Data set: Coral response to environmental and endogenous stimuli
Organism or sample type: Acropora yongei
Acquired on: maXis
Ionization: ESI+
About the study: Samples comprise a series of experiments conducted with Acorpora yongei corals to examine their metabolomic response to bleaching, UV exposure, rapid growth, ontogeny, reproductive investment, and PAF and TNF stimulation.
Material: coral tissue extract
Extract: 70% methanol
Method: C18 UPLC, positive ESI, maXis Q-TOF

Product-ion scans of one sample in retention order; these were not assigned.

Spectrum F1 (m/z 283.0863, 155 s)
136.0619 100
137.0561 30
260.9115 28
119.0332 22
128.9888 20
242.9038 19
238.9099 18
212.9439 18
162.9695 17
224.0897 17
175.0079 15
222.9650 14
244.9147 14
177.0119 14
159.0002 13
129.1041 13
185.0498 13
245.2636 13
167.0034 12
226.8988 12
114.9606 9
177.1099 9

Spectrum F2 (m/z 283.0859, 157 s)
136.0629 100
206.1995 11
97.1003 11
204.9411 11
211.9517 11
95.0482 11
146.9438 11
227.1146 11
252.9082 10
164.9316 10
191.9376 10
193.9972 10
125.0191 10
169.0981 9
189.9466 9
260.9210 9
262.9370 9
134.9440 9
138.9356 9
119.0375 9
115.1078 9
137.0652 9

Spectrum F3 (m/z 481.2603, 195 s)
481.2599 100
109.1029 13
156.0751 12
181.0835 12
239.0975 12
386.2707 11
213.1007 11
144.0656 10
209.0816 10
130.0511 10
407.8092 10
175.1212 9
214.9145 9
195.0965 9
285.1274 9
340.1583 9
422.9375 9
136.0746 8
252.1430 8
171.1540 8
274.8942 8
275.0955 8

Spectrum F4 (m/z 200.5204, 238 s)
140.9606 100
158.9695 95
176.9812 51
194.9871 30
112.9552 26
156.9767 24
142.0663 22
130.9679 19
155.0552 19
120.0474 19
136.0493 18
157.9582 18
101.9498 18
115.9980 17
141.0552 17
139.9512 16
140.1372 16
166.9367 16
141.9358 16
155.9710 15
134.9836 15
175.9723 15

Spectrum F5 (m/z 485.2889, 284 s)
412.2853 100
483.2643 63
115.0823 55
256.1884 45
243.1582 44
151.0713 44
469.0958 44
164.0715 40
197.0696 39
255.1796 39
390.8922 39
373.3098 38
394.4177 38
458.2711 38
467.7864 37
423.1014 35
241.1638 34
185.0851 33
422.0745 33
438.8874 33
470.2931 33
141.0503 32

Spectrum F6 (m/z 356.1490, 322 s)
275.1211 100
228.0562 78
156.0355 67
130.9998 58
194.0966 43
293.0544 39
158.9955 38
311.0625 38
147.0300 35
182.0358 26
233.0348 23
191.0358 22
155.0301 21
237.0630 21
217.0435 20
237.0328 20
219.0525 19
356.1470 19
313.1483 19
203.0224 17
159.0227 15
331.1593 15

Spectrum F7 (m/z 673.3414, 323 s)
215.1795 100
257.1926 64
147.1170 46
275.1965 44
197.1328 40
331.2248 40
131.0862 39
175.1528 35
145.0993 33
229.1966 32
213.1673 29
233.1546 29
671.3107 28
119.0858 27
155.0846 27
121.1002 26
187.1102 26
239.1863 26
169.1000 24
216.1810 24
281.1876 24
173.1321 23

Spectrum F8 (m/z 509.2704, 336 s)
509.2733 100
421.9442 18
158.9653 17
347.0053 16
259.0764 15
326.0019 14
291.1646 14
183.0656 13
104.1084 13
123.0447 13
146.0288 13
155.0775 13
302.0808 13
351.9385 13
147.1179 13
219.1425 13
132.0991 13
121.1029 13
218.1273 13
314.9402 13
377.9580 13
386.9013 13

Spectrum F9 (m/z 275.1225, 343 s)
131.0017 100
156.0356 73
112.9898 48
147.0308 46
149.0132 36
97.0274 34
191.0245 33
105.0691 23
124.9941 19
105.0030 18
119.0834 17
135.0795 16
119.0194 16
111.0208 16
161.0722 15
175.0791 14
157.0139 14
217.0428 14
227.0229 14
158.9960 12
99.9854 12
98.9718 11

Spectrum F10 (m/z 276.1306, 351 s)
131.0002 100
156.0359 99
149.0125 64
98.9724 39
203.0218 34
191.0245 31
227.0259 30
109.0261 29
118.0237 27
167.0240 27
138.0295 22
189.0045 21
205.0420 21
183.9120 20
143.0046 20
249.0747 20
219.0120 19
96.0853 19
219.9533 19
95.0056 18
188.9854 18
121.0998 18

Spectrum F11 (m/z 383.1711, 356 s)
302.1465 100
156.0365 67
228.0573 29
367.1949 26
383.1685 25
131.0009 25
221.1188 25
147.0306 24
219.0473 24
157.0341 23
303.1454 21
219.0200 20
279.0310 18
237.0689 17
105.0708 17
293.0564 16
158.9965 15
182.0708 15
127.0638 13
304.1460 13
151.1180 13
146.9900 13

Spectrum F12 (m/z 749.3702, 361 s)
749.3749 100
659.7827 14
210.1017 12
323.0726 12
377.2578 12
187.0942 11
337.1884 11
195.0856 11
294.1673 11
197.0835 10
571.7856 10
572.2236 10
269.1407 10
516.2281 10
530.6339 10
620.3687 9
645.1729 9
350.1597 9
492.8196 9
208.0701 9
368.0225 9
621.8765 9

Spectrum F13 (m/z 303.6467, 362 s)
240.1013 100
184.0724 56
241.1017 42
125.0024 41
181.0298 38
112.9917 36
162.9478 36
180.9596 34
104.1040 32
219.0763 29
230.9825 28
226.0936 25
265.0995 25
251.0167 25
281.1464 24
236.1010 23
118.9228 22
130.0241 22
134.0097 22
159.0181 22
167.0448 22
167.0628 22

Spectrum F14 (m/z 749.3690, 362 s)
749.3756 100
667.1446 22
351.1476 21
227.1812 18
202.2186 17
587.2798 17
649.2646 17
385.9626 16
435.2726 16
462.2298 16
366.0251 16
429.1576 16
363.2510 15
597.7142 15
59.9993 15
389.8705 15
439.1968 15
516.9796 15
253.1052 15
374.9657 15
563.0826 15
399.0125 14

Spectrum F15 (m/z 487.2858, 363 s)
487.2882 100
398.3611 12
293.1413 11
321.2015 10
248.1714 10
246.0910 10
169.0857 9
189.0131 9
485.2904 9
273.1457 9
219.1015 8
253.1085 8
107.9629 8
405.2223 8
446.8669 8
265.2246 8
373.2415 8
485.2509 8
104.1067 8
308.9092 8
168.1115 7
430.2800 7

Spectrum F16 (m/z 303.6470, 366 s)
184.0744 100
104.1068 68
131.0034 33
162.9459 32
296.0579 32
185.0796 30
244.0250 28
198.9644 27
143.0856 25
191.0310 23
180.0488 21
265.1027 19
192.0537 19
212.2318 19
237.1109 19
181.9597 19
192.9632 18
219.0864 18
135.0413 17
261.1529 17
149.0917 16
125.0029 16

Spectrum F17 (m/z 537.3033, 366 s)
537.3030 100
104.1019 10
281.1761 10
141.0646 7
203.0575 7
259.0794 6
435.1767 6
363.0231 6
161.1380 6
175.1108 6
488.1038 6
187.1459 6
335.9945 6
423.7897 6
419.2829 6
277.1397 5
141.1260 5
302.9460 5
338.1173 5
423.2696 5
432.2796 5
475.3409 5

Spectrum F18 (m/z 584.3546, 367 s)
525.2819 100
526.2806 36
481.2652 15
240.1001 14
547.3637 13
407.2794 11
367.1912 11
304.1423 11
343.8833 11
567.3071 11
104.1074 10
145.0995 10
254.1318 10
514.8591 10
190.1472 10
304.0902 10
482.2608 10
506.2075 10
257.8636 9
97.0691 9
411.2329 9
511.2079 9

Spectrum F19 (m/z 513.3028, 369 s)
513.3016 100
104.1099 15
293.1508 10
111.0825 10
365.2748 10
237.9676 9
370.8951 9
368.4386 9
123.1194 8
303.0116 8
337.1700 8
419.0218 8
195.0743 8
253.1427 8
372.8331 8
374.8533 8
511.4595 8
185.1257 8
290.8655 8
355.1224 8
149.1256 7
221.1087 7

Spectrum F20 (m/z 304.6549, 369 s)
184.0739 100
240.0993 72
162.9476 65
180.9604 37
192.9561 35
104.1047 35
159.0856 30
266.1062 28
259.9192 24
118.9226 23
232.9371 23
135.0505 22
156.0329 21
110.9777 21
158.0330 21
181.0265 20
210.9708 20
240.0402 20
207.0665 20
211.9707 19
269.1078 19
213.9732 19

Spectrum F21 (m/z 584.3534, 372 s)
525.2832 100
526.2802 32
527.2818 30
481.2506 19
195.1079 15
193.1309 14
294.1674 14
97.0985 13
233.1530 13
107.9679 12
466.1183 12
104.1100 12
438.6794 12
96.0853 12
321.0512 11
357.1471 11
140.1442 11
235.0836 11
368.1869 11
335.9362 11
425.2601 11
581.4343 10

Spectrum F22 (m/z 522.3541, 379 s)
184.0731 100
123.0799 33
291.1579 21
289.0292 20
401.2496 18
159.9706 18
448.1884 18
520.2880 18
167.1167 17
355.1079 17
355.1567 17
338.0993 16
363.2661 16
157.0890 16
235.1234 16
197.1509 16
408.8556 16
236.1526 15
408.9803 15
321.0550 15
356.2151 14
362.8641 14

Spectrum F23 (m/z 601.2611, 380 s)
601.2591 100
327.0265 9
490.1855 9
301.2337 9
599.2469 9
277.1394 9
325.0178 8
181.1185 8
264.9745 8
137.0562 8
340.9629 8
345.0245 8
291.0659 8
200.1520 7
398.9204 7
537.1496 7
363.2490 7
151.0518 7
443.2762 7
543.3109 7
581.2899 7
149.1305 7

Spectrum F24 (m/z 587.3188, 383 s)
587.3192 100
455.2391 13
405.2899 12
234.9982 12
523.1607 11
467.7354 11
330.1400 11
480.2350 10
284.0233 10
349.2704 9
213.0923 9
263.1250 9
415.1931 9
150.1214 9
502.3019 9
403.3171 8
451.2109 8
289.2187 8
370.8764 8
194.9329 8
368.1526 8
390.3027 8

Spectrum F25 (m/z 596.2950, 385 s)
207.9996 100
389.3052 20
390.3091 16
120.9654 9
412.2939 6
509.2585 6
411.2853 5
226.0097 4
533.3974 4
107.0856 4
263.0894 4
423.2205 4
508.2335 4
594.3321 4
175.1477 4
197.1173 4
333.1989 4
110.0217 3
149.0917 3
109.0989 3
285.2924 3
208.9991 3

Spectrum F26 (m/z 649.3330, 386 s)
389.3063 100
390.3092 62
391.3136 19
447.8132 19
647.3832 16
207.0953 15
341.1762 14
563.7434 13
495.2659 13
133.1011 13
175.1108 13
219.0275 12
275.0463 12
322.1718 12
614.3806 12
107.9668 12
217.1906 12
259.0667 12
262.0478 12
419.2014 12
502.8683 12
569.1810 12

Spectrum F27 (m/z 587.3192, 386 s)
587.3170 100
389.3045 13
353.0855 9
132.1087 8
135.0020 8
501.9806 8
207.1382 7
290.1839 7
406.3040 7
487.2908 7
184.0740 7
155.8318 7
325.1902 6
504.2885 6
104.1019 6
121.0613 6
286.1536 6
337.1264 6
165.0878 6
313.0957 6
145.0971 6
267.1170 6

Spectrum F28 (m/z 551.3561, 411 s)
551.3529 100
184.0759 48
310.8741 17
271.3097 11
459.8363 11
360.1961 10
410.1642 10
183.1033 10
209.1596 10
304.8959 10
407.1990 10
331.1821 10
365.1914 10
415.3637 10
165.0929 10
126.0941 9
379.1776 9
411.2975 9
263.1378 9
381.1954 9
549.2650 9
322.9296 9

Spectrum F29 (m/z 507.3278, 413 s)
507.3291 100
308.9540 13
361.0008 11
483.8041 11
104.1059 10
504.3050 9
183.0923 9
302.8766 9
341.3818 9
403.8724 9
459.3138 9
349.1882 8
306.2489 8
262.2215 8
363.2132 8
431.2041 8
295.1202 8
505.3210 8
230.1058 7
291.1880 7
359.8711 7
422.5162 7

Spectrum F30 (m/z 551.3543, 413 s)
551.3558 100
184.0745 37
220.1007 29
549.2394 18
395.4816 16
282.9206 15
400.4123 15
423.3634 14
199.1508 14
429.9487 14
383.8107 14
217.0760 14
400.8704 14
129.9921 13
207.0579 13
278.9013 13
295.1202 13
335.2250 13
225.1068 13
320.9475 13
361.2466 13
396.1724 13

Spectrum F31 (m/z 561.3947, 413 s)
561.3965 100
194.9993 24
365.8722 10
123.0797 9
471.3485 9
265.1494 8
419.1659 8
135.0829 8
290.8994 8
477.7996 8
285.8471 8
271.2144 8
217.1640 7
389.2610 7
501.2982 7
292.9430 7
399.2225 7
281.0992 7
347.0272 7
528.9433 7
109.0655 7
175.1449 7

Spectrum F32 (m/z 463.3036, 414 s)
463.3028 100
337.1590 15
365.1493 10
294.3164 10
111.0406 9
123.0841 9
293.1474 9
107.0876 9
351.2850 8
211.0084 8
363.9182 8
199.0919 8
268.1033 8
373.2098 8
175.1107 8
195.0716 8
363.2466 7
428.0485 7
397.2487 7
392.2981 7
317.2326 7
354.8262 7

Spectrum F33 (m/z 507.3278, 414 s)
507.3273 100
201.2233 15
153.0542 14
313.2715 14
251.1960 14
411.1761 14
339.1718 14
164.1098 13
281.0858 13
184.0712 13
381.1912 12
392.1838 12
451.2052 12
229.1528 12
232.0874 12
450.2208 11
242.9504 10
400.8026 10
155.0724 10
449.2627 10
407.2710 10
306.9424 9

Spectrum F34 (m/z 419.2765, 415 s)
419.2747 100
293.1498 35
417.2882 23
294.1364 22
319.3807 22
318.0236 20
111.0448 20
308.1919 20
234.1597 19
249.9391 18
312.1841 17
362.2731 17
253.1016 16
232.1025 16
316.0215 16
370.8759 16
128.0368 14
401.2550 14
142.0637 14
295.1954 14
191.0125 13
276.8810 13

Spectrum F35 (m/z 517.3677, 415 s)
517.3666 100
104.1080 16
291.1575 9
449.2036 9
132.1040 9
335.8703 9
146.0863 8
417.3369 8
343.4146 8
365.2786 8
459.3240 8
204.9299 7
190.0702 7
198.0851 7
226.9559 7
486.3858 7
163.1144 7
123.0819 6
329.1376 6
347.1495 6
396.8283 6
309.2374 6

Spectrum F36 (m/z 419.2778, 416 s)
419.2766 100
277.1263 19
221.9679 19
247.1688 18
333.1770 18
403.2211 17
249.0748 16
166.0763 16
293.1374 15
111.0469 14
316.0925 14
231.0367 14
371.2213 14
294.1435 13
359.2608 13
353.3136 13
403.3290 13
297.0587 13
321.2367 13
111.0826 12
223.0336 12
137.0982 12

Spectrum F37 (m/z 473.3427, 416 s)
473.3452 100
107.9730 12
181.0918 12
223.0633 10
367.2023 9
297.1170 9
415.1326 9
204.9557 9
294.3073 8
310.8706 8
413.2776 8
124.0820 7
347.2202 7
443.2310 7
375.2583 7
387.2614 7
457.3305 7
387.3241 6
181.1588 6
318.9153 6
372.3110 6
431.2375 6

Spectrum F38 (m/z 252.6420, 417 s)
136.9317 100
172.9505 63
118.9212 56
154.9413 37
190.9604 28
175.9518 26
193.9680 21
95.0872 18
232.9799 18
143.1166 16
192.9564 16
91.0535 15
142.0259 15
231.9906 15
212.9805 15
193.0784 15
228.9526 14
138.9359 13
133.1080 13
120.9387 13
210.9624 13
180.9580 12

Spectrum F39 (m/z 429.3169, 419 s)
429.3172 100
231.0491 12
208.9469 12
193.1947 11
132.9865 11
112.0813 11
341.1215 10
311.3049 10
210.9626 10
175.1506 10
291.2328 10
303.1821 10
185.0828 9
330.9399 9
315.1913 9
98.9864 9
133.0668 9
111.0450 9
208.0475 8
226.9114 8
223.0904 8
287.1581 8

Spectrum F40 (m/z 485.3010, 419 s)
445.2682 100
446.2692 11
427.2599 7
177.0945 6
262.9186 6
176.9922 6
334.3081 6
109.0990 6
365.1501 6
137.1007 5
228.9846 5
454.9084 5
265.1500 5
401.1104 5
483.1837 5
311.1834 5
419.2916 5
351.0023 5
444.3461 5
195.0081 5
312.3324 5
445.3342 4

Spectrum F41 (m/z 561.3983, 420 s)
561.3967 100
527.3486 24
329.0783 22
343.2459 22
159.9683 20
221.1123 19
232.9772 19
318.1309 19
421.2380 19
120.0018 18
383.8702 18
341.1548 18
119.0836 18
107.9712 17
385.2752 17
104.1102 17
220.0453 17
518.3476 17
339.1361 16
451.8492 16
235.0932 16
331.9981 16

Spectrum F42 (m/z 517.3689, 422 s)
517.3701 100
372.8531 22
457.7908 19
401.2288 17
219.0484 16
284.1208 16
417.7932 15
317.8787 15
443.3188 15
137.0913 14
207.1270 14
399.2312 14
246.0440 13
275.1688 13
173.1310 12
413.8082 12
336.9222 12
356.1703 11
460.3149 11
515.3521 11
312.8637 11
461.3061 11

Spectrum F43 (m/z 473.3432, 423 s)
473.3432 100
259.2010 20
359.8937 18
320.9083 15
267.1005 14
315.1200 14
343.2707 14
193.1169 14
414.2447 14
179.1498 13
371.2492 13
401.2769 13
411.2890 13
226.9558 12
243.0186 12
149.0405 12
160.9863 12
471.2750 12
387.3315 11
166.9158 11
276.1098 10
293.1814 10

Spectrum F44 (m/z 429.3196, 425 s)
429.3182 100
414.2693 17
225.1130 14
191.1419 13
405.2577 12
162.9418 12
336.0566 10
349.1996 10
319.0894 10
335.1925 10
339.8908 10
191.0209 10
177.0916 9
285.0706 9
266.8959 9
270.1865 9
375.1909 9
427.2299 8
220.0005 8
357.1884 8
386.1812 8
404.2047 8

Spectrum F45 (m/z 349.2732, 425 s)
123.0805 100
293.2121 72
179.1455 44
147.1140 23
294.2073 23
137.0940 18
331.2632 16
134.0167 14
239.1629 14
123.1227 13
313.8645 13
106.0606 12
279.1913 12
193.1644 12
109.0596 11
307.2296 11
93.0720 11
108.0911 11
165.1239 11
136.0867 11
140.1115 11
231.1763 11

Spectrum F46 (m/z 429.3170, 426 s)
429.3195 100
309.9070 25
363.9838 24
203.9062 21
337.2221 21
292.9064 19
181.9663 19
381.2584 19
230.0943 18
111.1353 18
311.2983 18
193.1223 18
287.1245 17
319.2145 17
276.1471 17
368.8791 16
287.0841 15
274.8852 15
341.0446 15
231.1007 14
294.9398 14
336.3638 11

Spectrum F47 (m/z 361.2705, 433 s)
214.8974 100
315.1587 97
132.9905 62
313.1453 62
277.1033 59
334.1843 59
251.1964 57
308.1435 57
278.9184 55
317.1658 51
167.1477 50
100.9363 49
194.9941 48
203.1025 48
359.1963 48
123.0402 47
124.9905 47
103.0589 45
305.2542 44
104.9648 42
215.9022 42
105.9662 41

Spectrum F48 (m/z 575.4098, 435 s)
575.4111 100
393.3292 13
163.0816 9
271.1820 9
293.1751 9
386.1815 9
219.1572 9
107.9731 8
353.2278 8
451.1424 8
293.2603 7
123.0813 7
349.1655 7
191.1861 7
325.1042 7
515.3607 7
169.0829 7
279.1610 7
291.1511 7
294.9463 7
572.3859 6
390.3142 6

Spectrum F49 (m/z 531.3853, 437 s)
531.3855 100
317.2118 9
278.9183 9
446.8411 9
475.3499 9
277.1364 8
195.0218 8
349.1812 8
390.8809 8
377.0726 7
107.9731 7
161.9577 7
190.0897 7
311.1516 7
355.8884 7
439.2467 7
473.3171 6
486.2680 6
342.8400 6
500.3993 6
111.0785 6
424.8271 6

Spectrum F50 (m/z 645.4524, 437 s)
104.1058 100
645.4612 95
132.1028 61
608.6918 45
492.3033 40
326.8721 36
514.7872 34
288.9277 33
245.0366 33
426.2681 31
455.3114 31
235.1386 30
550.8149 30
163.0740 29
277.1496 29
412.8369 27
602.8434 26
359.2452 25
476.7611 25
277.0999 24
279.1278 24
525.1565 24

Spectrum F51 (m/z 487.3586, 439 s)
487.3592 100
367.1952 8
403.0809 5
283.1182 5
460.8481 4
367.2299 4
322.2431 4
425.2375 4
305.1320 4
455.2981 4
264.9648 4
403.2687 4
477.7605 4
275.1551 3
405.2895 3
485.2719 3
124.1174 3
305.1599 3
303.1087 3
354.8413 3
431.2786 3
235.0925 3

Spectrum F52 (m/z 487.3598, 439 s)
487.3589 100
367.1919 19
135.0829 4
367.2782 4
111.0406 4
450.6769 4
297.0447 4
368.1912 4
370.1978 3
150.1310 3
384.3918 3
403.1488 3
421.2368 3
427.2542 3
221.0791 3
289.1201 3
101.0622 3
484.2156 3
403.2780 3
190.9932 3
223.1374 3
368.2629 3

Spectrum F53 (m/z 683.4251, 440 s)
353.2065 100
354.2171 32
355.2032 17
281.1317 12
351.3111 10
144.0967 10
217.0819 10
402.2781 9
164.0537 9
425.7499 9
311.7622 9
324.8921 9
538.4047 9
237.1199 8
579.6403 8
490.8465 8
615.1104 8
248.1740 8
672.4587 8
367.1867 8
277.0962 7
308.8945 7

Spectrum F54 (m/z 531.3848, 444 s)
531.3832 100
143.0927 12
379.3169 12
373.1446 11
324.8994 10
419.2949 10
307.1831 10
369.3331 10
107.9647 9
298.9308 9
475.3364 9
333.2095 9
155.1418 9
353.2237 8
320.2385 8
481.0548 8
473.2776 8
289.1981 7
305.1946 7
177.1259 7
334.2493 7
417.2761 7

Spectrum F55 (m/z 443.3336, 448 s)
443.3345 100
259.0763 15
101.0583 14
247.1250 14
193.0396 14
412.2062 13
105.0667 11
167.1064 10
309.2097 10
174.9608 10
207.1440 10
147.1178 9
441.3010 9
387.2262 9
113.0567 9
180.1423 9
191.1035 9
385.1925 9
331.1495 8
384.2478 8
385.2706 8
404.8372 7

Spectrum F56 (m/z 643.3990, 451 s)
341.1790 100
342.1797 38
359.1889 13
362.2118 12
282.8403 11
341.2237 11
179.1845 10
555.1993 9
295.1168 9
334.2601 9
536.8312 9
133.0986 9
285.1376 8
525.2104 8
506.1400 8
641.3466 8
299.1113 7
121.0152 7
343.1559 7
465.3061 7
306.9249 7
325.2114 7

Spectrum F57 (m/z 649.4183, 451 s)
347.1944 100
348.1992 53
575.3073 33
313.1729 28
341.1810 21
429.2640 21
165.1388 19
343.1896 18
345.1833 18
354.0844 18
273.1121 18
348.2274 18
169.1059 18
593.3859 17
175.1028 17
265.1429 17
247.1749 16
275.1781 16
362.8939 16
363.1897 16
209.1306 16
483.3096 16

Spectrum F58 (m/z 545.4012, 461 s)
545.4010 100
264.1294 15
328.2005 11
479.1749 11
347.2606 11
249.1090 10
513.3467 10
425.7744 9
543.3182 9
375.3117 9
376.9637 9
382.1708 9
482.8150 9
487.3560 9
391.2540 8
419.1845 8
485.2363 8
149.1352 8
501.3960 8
364.8563 8
487.8658 8
201.0002 8

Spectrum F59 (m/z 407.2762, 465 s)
407.2776 100
281.1710 16
295.1533 16
149.1403 13
169.0491 12
104.1120 11
149.0211 10
111.0511 10
337.1921 9
157.0914 9
347.1386 9
235.1384 9
121.0612 9
291.2222 8
227.0850 8
247.1406 8
135.0043 8
288.8666 8
183.1167 8
242.9257 7
292.9107 7
293.0624 7

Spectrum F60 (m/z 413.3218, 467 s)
413.3214 100
313.2068 17
331.2071 15
335.2760 15
327.1775 14
139.1070 13
123.0421 11
249.0211 11
157.0713 10
344.2226 10
236.1311 10
367.1885 10
171.0759 9
316.8427 9
371.1672 9
151.9728 8
295.1922 8
405.2653 8
126.1030 8
181.1237 8
411.2244 8
151.1324 8

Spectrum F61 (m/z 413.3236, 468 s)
413.3244 100
367.1932 17
169.0414 9
385.2042 9
222.9058 8
349.1811 8
313.2049 8
132.9886 8
150.1287 8
124.9970 7
303.1297 7
111.0826 7
238.1510 7
411.2531 7
314.8942 6
182.1002 6
368.2019 5
231.1093 5
327.1922 5
327.2966 5
410.7771 4
301.1130 4

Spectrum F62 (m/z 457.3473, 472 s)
457.3484 100
343.2178 16
139.0368 12
150.1287 10
233.0285 10
177.1234 10
246.8999 10
123.0798 9
329.0958 9
223.0634 9
451.8739 8
253.1430 8
313.1627 8
330.1436 8
369.2378 8
416.2120 8
125.0572 7
323.1801 7
399.3025 7
260.1345 7
138.0857 6
306.8311 6

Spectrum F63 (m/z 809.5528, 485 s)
429.2624 100
403.2797 63
404.2828 41
430.2629 39
427.2553 32
428.2399 26
350.8754 16
226.9598 16
383.9165 16
807.5430 16
144.1017 15
158.9628 15
336.9257 14
707.6508 14
716.7060 14
427.1973 14
430.8908 14
806.5594 13
413.2698 12
425.1472 12
733.4954 12
405.1538 12
